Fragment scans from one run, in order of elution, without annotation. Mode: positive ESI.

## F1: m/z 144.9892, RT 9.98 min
Peak m/z  RA
56.9389  6
58.9428  10
70.9804  9
81.0691  7
81.9577  12
84.9591  100
99.0428  5
101.9831  6
113.9614  10
139.0066  6

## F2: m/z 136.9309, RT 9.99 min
Peak m/z  RA
86.9587  1
90.9486  1
101.0020  2
101.0433  9
107.0229  4
108.9581  5
118.9163  6
118.9503  3
118.9883  11
119.0075  11
136.9305  100

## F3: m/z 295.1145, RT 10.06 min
Peak m/z  RA
59.0465  30
84.9576  100
118.9769  17
123.0434  22
165.0524  22
182.9336  13
203.1070  23
208.8706  29
213.9464  15
226.8205  26
230.8907  23
230.9543  21
240.8997  22
244.9304  22
249.1396  23
251.1180  21
259.9439  17
263.0866  24
266.8902  20
276.9254  16
276.9971  16
295.1139  58

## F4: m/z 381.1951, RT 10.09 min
Peak m/z  RA
177.1068  1
320.9084  1
334.9588  2
373.2113  6
373.7056  1
379.4474  1
381.1947  100

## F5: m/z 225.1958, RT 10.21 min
Peak m/z  RA
51.9375  49
74.9305  66
88.9783  100
89.0170  64
130.9437  43
132.9862  59
134.0778  23
142.9974  28
148.9171  13
152.0153  30
155.1158  51
160.9535  57
166.9748  47
178.9133  98
180.9128  14
180.9596  5
182.1011  61
188.9413  49
189.0239  74
192.9383  57
193.0114  68
210.0125  30

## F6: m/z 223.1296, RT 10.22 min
Peak m/z  RA
87.0219  19
108.0465  14
128.9467  14
169.0635  12
172.9326  39
179.1041  20
190.9386  4
191.0022  15
191.1018  100
192.9168  27
205.1176  14
215.0161  7
223.1268  15

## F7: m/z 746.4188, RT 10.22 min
Peak m/z  RA
107.0497  4
109.0669  6
172.9362  6
541.3093  2
543.3759  6
571.3245  2
673.3244  3
686.2308  9
686.3061  2
686.3485  2
686.4076  9
695.3529  3
716.4985  9
720.4397  9
724.6079  9
725.0664  9
738.2857  2
741.8591  18
741.9910  2
742.8955  9
744.0618  9
746.4173  100

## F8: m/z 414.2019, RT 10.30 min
Peak m/z  RA
73.0279  19
89.0568  23
100.9942  9
145.0140  13
189.0408  43
213.0576  12
233.0692  33
277.0930  69
278.8916  20
326.1415  26
344.8876  16
346.8279  18
346.8543  18
348.1623  9
357.4434  9
360.8620  21
370.1743  31
383.1780  20
392.1856  20
399.6546  16
405.2089  11
414.2025  100

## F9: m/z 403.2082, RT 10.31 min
Peak m/z  RA
80.9470  2
188.1024  2
338.8902  1
357.0968  1
395.2251  7
395.7230  4
401.6875  1
403.2077  100

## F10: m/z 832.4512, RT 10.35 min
Peak m/z  RA
377.2126  2
435.5043  2
514.6152  8
706.8542  8
809.2291  2
817.0171  8
817.1562  1
821.1342  1
822.5803  8
822.7058  2
826.1536  8
826.8499  1
827.0969  8
827.2372  1
827.5220  5
828.7698  1
828.9611  8
829.0455  2
829.0872  1
829.7483  8
830.7774  8
832.4528  100

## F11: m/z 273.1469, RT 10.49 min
Peak m/z  RA
95.0845  12
95.1079  1
136.9289  10
136.9501  1
136.9827  1
197.1016  4
197.1394  1
204.9028  5
208.9483  5
220.8980  8
227.0590  5
240.8811  6
273.1473  100

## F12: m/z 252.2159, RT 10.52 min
Peak m/z  RA
59.0816  32
84.9569  72
114.0182  18
148.8959  28
186.9887  100
190.9390  81
190.9818  5
202.9571  38
208.9538  29
214.9385  49
217.0169  51
220.9250  27
233.9100  39
235.0700  49

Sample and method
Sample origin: Mus musculus
MS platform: 6545 Q-TOF LC/MS
Extract: chloroform-methanol-water (1:3:1)
Material: bronchoalveolar lavage fluid
Health: ARDS
Treatment: ARDS, LPS
Latitude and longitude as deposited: 40.00 N, 83.02 W
Dataset: Untargeted metabolomics of mice BALF (treatment of ARDS with EVs) (POS mode 1E4 1E3)
MassIVE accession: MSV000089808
